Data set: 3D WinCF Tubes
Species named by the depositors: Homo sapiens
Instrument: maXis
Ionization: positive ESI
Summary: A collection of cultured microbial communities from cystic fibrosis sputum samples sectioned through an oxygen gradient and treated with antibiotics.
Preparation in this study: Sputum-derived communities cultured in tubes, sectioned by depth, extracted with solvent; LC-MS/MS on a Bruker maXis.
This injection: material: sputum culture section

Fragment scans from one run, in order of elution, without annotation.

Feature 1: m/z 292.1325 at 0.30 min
186.865; I=544
180.860; I=412
178.000; I=591
176.084; I=1396
176.025; I=1387
175.974; I=431
175.082; I=3140
163.050; I=619
158.058; I=572
149.074; I=1171
135.060; I=628
133.067; I=591
130.068; I=1012
119.061; I=844
118.059; I=10000
116.042; I=1781
112.063; I=450
110.073; I=628
109.054; I=656
84.066; I=750

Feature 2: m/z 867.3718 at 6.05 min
824.081; I=409
765.159; I=425
740.658; I=491
709.173; I=458
691.007; I=417
675.667; I=417
601.796; I=540
584.830; I=483
553.977; I=475
544.001; I=508
511.045; I=515
456.171; I=540
455.212; I=556
455.172; I=1531
454.524; I=475
454.169; I=3584
453.246; I=434
453.166; I=10000
452.078; I=508
440.104; I=499
438.196; I=425
437.192; I=1227
429.151; I=499
416.099; I=499
411.038; I=401
235.140; I=565
227.176; I=515
220.048; I=450
190.016; I=515
184.079; I=450
162.045; I=434
137.068; I=573

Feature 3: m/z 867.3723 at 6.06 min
455.217; I=420
455.163; I=1064
454.168; I=3179
453.247; I=455
453.169; I=10000
437.189; I=486

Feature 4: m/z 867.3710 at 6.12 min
456.174; I=414
455.167; I=1284
454.170; I=2642
453.167; I=10000

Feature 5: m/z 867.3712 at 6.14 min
455.167; I=1201
454.172; I=2201
453.168; I=10000

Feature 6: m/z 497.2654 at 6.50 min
477.450; I=993
473.904; I=1241
473.199; I=970
471.151; I=1038
458.235; I=3047
457.230; I=10000
441.160; I=1332
440.227; I=1829
440.021; I=948
439.221; I=2642
422.200; I=925
409.026; I=970
407.090; I=1038
396.895; I=1083
379.286; I=1332
377.270; I=1310
373.167; I=1287
371.161; I=1805
366.732; I=1196
359.261; I=1512
340.264; I=970
337.272; I=1377
337.217; I=993
322.277; I=1941
309.030; I=1016
300.331; I=1016
282.279; I=1310
261.928; I=1016
239.972; I=1219
207.096; I=948
202.052; I=1083
176.993; I=1174
176.953; I=1580
145.999; I=1534
133.083; I=1196
127.098; I=1444

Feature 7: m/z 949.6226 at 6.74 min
519.333; I=860
518.323; I=1207
498.346; I=1067
497.423; I=482
497.345; I=2451
496.337; I=10000
478.332; I=421
184.073; I=1207
104.106; I=616

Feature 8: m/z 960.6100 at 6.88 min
897.346; I=814
780.505; I=692
704.607; I=737
639.202; I=768
610.297; I=799
593.346; I=860
545.353; I=1060
544.357; I=1782
524.270; I=1075
522.354; I=1398
496.346; I=753
489.562; I=876
484.176; I=829
483.359; I=891
483.319; I=676
482.363; I=2181
482.315; I=983
481.314; I=3933
480.364; I=676
480.305; I=10000
479.207; I=860
464.290; I=906
463.300; I=1598
462.373; I=891
462.300; I=2058
439.275; I=753
421.416; I=768
382.222; I=753
362.117; I=737
341.292; I=845
340.291; I=3118
339.288; I=3887
339.033; I=784
328.689; I=676
229.911; I=1136
198.054; I=876

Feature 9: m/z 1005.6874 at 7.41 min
864.143; I=477
837.323; I=446
809.612; I=446
725.562; I=649
645.647; I=467
629.535; I=507
563.375; I=548
550.572; I=477
547.351; I=720
547.303; I=619
546.443; I=568
546.355; I=1846
536.853; I=456
527.393; I=588
527.289; I=670
526.404; I=811
526.220; I=446
525.371; I=5386
525.304; I=548
524.374; I=10000
523.410; I=558
523.040; I=548
520.336; I=446
505.324; I=537
497.467; I=527
488.279; I=568
487.271; I=477
477.368; I=507
476.413; I=467
386.169; I=487
313.104; I=517
270.065; I=497
184.073; I=1237
156.076; I=517
105.108; I=467
104.107; I=649

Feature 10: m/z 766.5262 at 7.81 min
748.502; I=2168
630.420; I=2031
628.541; I=2402
627.536; I=4766
609.507; I=1406
607.493; I=2422
591.503; I=1172
590.487; I=2598
589.484; I=3906
572.466; I=1172
543.501; I=1230
508.409; I=2715
507.404; I=2598
468.382; I=2012
467.370; I=4883
437.344; I=1250
341.306; I=1738
338.287; I=1191
313.273; I=2480
304.001; I=1270
229.144; I=1230
203.176; I=1445
198.976; I=1445
195.142; I=1211
192.001; I=1934
186.096; I=1250
185.078; I=2109
184.074; I=10000
177.128; I=1348
169.120; I=1387
164.007; I=1855
155.012; I=1230
146.981; I=1172
126.132; I=1250
107.088; I=1543
104.112; I=1270

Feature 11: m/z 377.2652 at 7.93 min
353.200; I=5479
344.224; I=3452
340.792; I=2856
328.339; I=5239
323.813; I=4644
295.165; I=4285
292.300; I=5117
265.174; I=6069
264.258; I=5835
250.077; I=5239
237.113; I=6431
222.879; I=3215
196.098; I=7021
195.091; I=5239
192.170; I=7021
182.085; I=10000
181.051; I=7500
179.975; I=6787
173.129; I=6665
172.957; I=7261
131.079; I=6309
129.071; I=6904
111.080; I=4285
109.065; I=6069
107.073; I=6069
82.067; I=7500

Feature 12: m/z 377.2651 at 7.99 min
375.340; I=4443
359.333; I=7446
294.217; I=3889
264.734; I=5444
263.258; I=3223
246.978; I=4556
237.141; I=6001
236.841; I=3889
203.116; I=4778
196.108; I=7446
196.090; I=10000
195.094; I=4888
184.071; I=4221
182.088; I=7891
180.050; I=7891
177.110; I=5000
176.064; I=6001
151.009; I=3889
133.111; I=9331
132.099; I=5889
129.105; I=7109
119.078; I=5557
82.943; I=4333
